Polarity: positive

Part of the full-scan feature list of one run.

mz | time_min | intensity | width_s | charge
398.374 | 17.38 | 1.0e2 | 8 | -
102.093 | 17.38 | 9.4e1 | 64 | -
514.535 | 17.38 | 8.5e1 | 16 | -
790.614 | 17.38 | 7.3e1 | 6 | -
920.708 | 17.38 | 6.8e1 | 5 | -
407.338 | 17.39 | 1.8e2 | 35 | -
666.682 | 17.39 | 1.6e2 | 10 | 1
627.547 | 17.39 | 1.6e2 | 8 | -
514.442 | 17.39 | 1.4e2 | 5 | -
704.694 | 17.39 | 1.4e2 | 8 | -
746.564 | 17.39 | 1.1e2 | 8 | -
865.621 | 17.39 | 1.0e2 | 5 | -
483.375 | 17.39 | 1.0e2 | 3 | -
918.693 | 17.39 | 8.9e1 | 6 | -
384.355 | 17.39 | 8.4e1 | 22 | -
515.433 | 17.39 | 1.8e2 | 12 | -
497.487 | 17.39 | 1.7e2 | 9 | -
527.433 | 17.39 | 1.6e2 | 26 | -
459.358 | 17.39 | 1.6e2 | 4 | -
441.346 | 17.39 | 1.2e2 | 3 | -
392.315 | 17.39 | 9.0e1 | 8 | -
660.483 | 17.39 | 7.0e1 | 5 | -
954.617 | 17.39 | 6.7e1 | 2 | -
719.542 | 17.39 | 6.7e1 | 4 | -
970.820 | 17.39 | 6.0e1 | 3 | -
705.709 | 17.39 | 5.8e1 | 4 | -
693.710 | 17.39 | 5.5e1 | 3 | -
617.582 | 17.40 | 1.5e2 | 4 | -
541.446 | 17.40 | 1.4e2 | 10 | -
821.597 | 17.40 | 1.2e2 | 7 | -
570.601 | 17.40 | 1.0e2 | 8 | -
412.385 | 17.40 | 9.4e1 | 5 | -
457.357 | 17.40 | 8.0e1 | 12 | -
744.576 | 17.40 | 7.7e1 | 14 | -
525.519 | 17.41 | 1.9e2 | 4 | -
637.542 | 17.41 | 1.0e2 | 3 | -
666.576 | 17.41 | 9.6e1 | 5 | -
777.572 | 17.42 | 1.4e2 | 4 | -
368.321 | 17.42 | 7.8e1 | 8 | -
525.415 | 17.42 | 7.4e1 | 5 | -
